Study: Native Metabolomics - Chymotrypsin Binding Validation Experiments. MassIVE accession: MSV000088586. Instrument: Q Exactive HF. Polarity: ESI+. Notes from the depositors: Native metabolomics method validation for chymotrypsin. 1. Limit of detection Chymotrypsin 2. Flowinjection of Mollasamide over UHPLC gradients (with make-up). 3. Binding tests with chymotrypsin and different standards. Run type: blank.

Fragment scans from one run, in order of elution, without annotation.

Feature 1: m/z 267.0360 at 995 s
   ProductMz          int
-------------------------
      73.048           72
      91.058          100
     225.044           11
     227.023           13
     229.002           42
     236.167            4
     240.950            7
     251.007            7
     252.984           23
     253.013            5
     265.021           18
     267.035           20

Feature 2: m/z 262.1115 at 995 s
   ProductMz          int
-------------------------
      73.048           42
      91.058           64
     221.086           15
     239.096          100

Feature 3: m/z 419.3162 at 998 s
   ProductMz          int
-------------------------
      54.063            4
      57.071           51
      71.086           96
      80.087            3
      85.102           49
     149.024          100
     201.915            3
     210.793            4
     219.949            9
     230.019            3

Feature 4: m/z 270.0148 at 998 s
   ProductMz          int
-------------------------
      79.155           80
      89.399           82
      90.017           78
      94.583           83
      95.406           66
     125.874           75
     224.685          100

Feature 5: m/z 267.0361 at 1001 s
   ProductMz          int
-------------------------
      73.048           70
      91.058          100
     180.889            3
     204.824            4
     211.028            4
     225.044            9
     227.024           10
     229.003           35
     240.948           10
     247.012            5
     251.006            5
     252.983           24
     254.964            5
     265.020           19
     267.036           16

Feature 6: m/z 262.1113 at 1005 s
   ProductMz          int
-------------------------
      73.048           42
      91.058           58
     213.799            3
     221.084           21
     239.095          100
     239.116            3

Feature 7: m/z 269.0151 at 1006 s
   ProductMz          int
-------------------------
      73.047           46
      91.058           53
      93.054           16
     218.261           17
     218.752           67
     254.963           52
     257.292           15
     266.999          100

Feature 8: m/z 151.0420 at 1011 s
   ProductMz          int
-------------------------
      75.044           47
      81.070           46
      95.086           51
     109.065           40
     151.042          100

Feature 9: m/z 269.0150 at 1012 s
   ProductMz          int
-------------------------
      73.047           40
      86.115           14
      91.058           43
     145.092           14
     218.753           51
     230.999           23
     234.987           14
     254.962           52
     266.999          100

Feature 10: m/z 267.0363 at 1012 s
   ProductMz          int
-------------------------
      54.030            3
      73.048           81
      91.058          100
     144.876            4
     225.042           10
     227.023            9
     229.002           40
     240.947           12
     243.017            5
     251.003            5
     252.950            3
     252.954            3
     252.983           20
     254.963            5
     258.959            5
     265.020           18
     267.035           24

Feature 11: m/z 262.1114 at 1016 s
   ProductMz          int
-------------------------
      73.048           34
      91.058           56
     116.053            5
     221.085           15
     239.095          100

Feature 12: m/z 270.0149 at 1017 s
   ProductMz          int
-------------------------
      91.058           92
     158.884           78
     239.031           92
     267.997          100

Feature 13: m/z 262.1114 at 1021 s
   ProductMz          int
-------------------------
      58.972            5
      73.048           43
      91.058           58
      95.042            6
     109.866            5
     152.010            5
     167.174            5
     221.086           22
     239.095          100

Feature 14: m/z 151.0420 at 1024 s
   ProductMz          int
-------------------------
      72.931           28
      81.070           47
      98.348           29
     151.042          100

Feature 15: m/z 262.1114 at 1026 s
   ProductMz          int
-------------------------
      50.020            4
      54.939            3
      69.061            4
      73.048           30
      88.048            4
      91.058           56
     104.904            4
     122.114            5
     131.870            4
     151.107            4
     221.084           22
     239.096          100

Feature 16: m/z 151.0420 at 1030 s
   ProductMz          int
-------------------------
      65.061           24
      81.070           31
      91.058           33
      95.034           26
      95.050           29
     109.102           33
     151.042          100

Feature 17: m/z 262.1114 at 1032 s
   ProductMz          int
-------------------------
      58.045            3
      73.048           35
      75.957            3
      91.058           53
     103.008            3
     105.121            3
     221.084           17
     239.095          100

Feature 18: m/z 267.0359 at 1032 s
   ProductMz          int
-------------------------
      73.048           80
      91.058          100
     175.793            3
     191.769            4
     211.028           10
     223.826            4
     227.022           12
     229.002           42
     240.947           11
     243.016            4
     247.013            5
     251.003            8
     252.983           26
     253.954            5
     265.021           22
     267.036           18

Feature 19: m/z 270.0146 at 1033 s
   ProductMz          int
-------------------------
     137.162           69
     160.868           71
     171.989           71
     223.896           75
     268.000          100

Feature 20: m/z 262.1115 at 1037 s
   ProductMz          int
-------------------------
      73.048           40
      75.026            4
      91.058           63
     108.079            4
     192.999            4
     221.084           15
     227.167            4
     239.070            7
     239.096          100

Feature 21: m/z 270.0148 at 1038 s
   ProductMz          int
-------------------------
      65.184           70
      70.409           71
      82.349           67
      83.088           69
     101.773           70
     224.680          100
     253.454           74

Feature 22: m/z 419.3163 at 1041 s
   ProductMz          int
-------------------------
      57.071           45
      71.086          100
      85.102           49
     149.024           89
     218.197            9

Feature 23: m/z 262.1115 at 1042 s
   ProductMz          int
-------------------------
      73.048           36
      91.058           50
     221.083           18
     239.096          100
     251.769            3

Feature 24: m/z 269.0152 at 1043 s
   ProductMz          int
-------------------------
      54.048           17
      54.919           15
      73.047           31
      75.044           19
      87.035           16
      91.058           43
      98.057           15
     128.937           17
     254.962           52
     266.997          100

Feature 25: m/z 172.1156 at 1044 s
   ProductMz          int
-------------------------
      68.998            2
      72.045            4
      73.048           29
      91.058           46
     172.116          100

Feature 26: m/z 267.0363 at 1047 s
   ProductMz          int
-------------------------
      73.048           96
      91.058          100
     211.028            5
     225.044            6
     227.023           11
     229.003           40
     240.949           11
     247.013            5
     251.005            8
     252.983           26
     258.959            7
     265.021           19
     267.035           23

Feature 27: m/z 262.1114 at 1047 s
   ProductMz          int
-------------------------
      73.048           58
      91.058           78
     150.128            5
     167.936            5
     218.079           27
     221.085           15
     239.096          100

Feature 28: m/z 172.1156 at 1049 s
   ProductMz          int
-------------------------
      73.048           21
      91.058           36
     136.156            2
     172.116          100

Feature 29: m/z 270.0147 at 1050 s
   ProductMz          int
-------------------------
      58.802           75
      77.361           79
     224.428          100
     237.223           83
     249.189           76

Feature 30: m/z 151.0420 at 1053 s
   ProductMz          int
-------------------------
      75.044           23
      81.070           22
      91.058           25
      93.055           47
      95.050           21
      99.868           19
     109.065           51
     109.102           25
     131.850           23
     132.982           22
     151.042          100
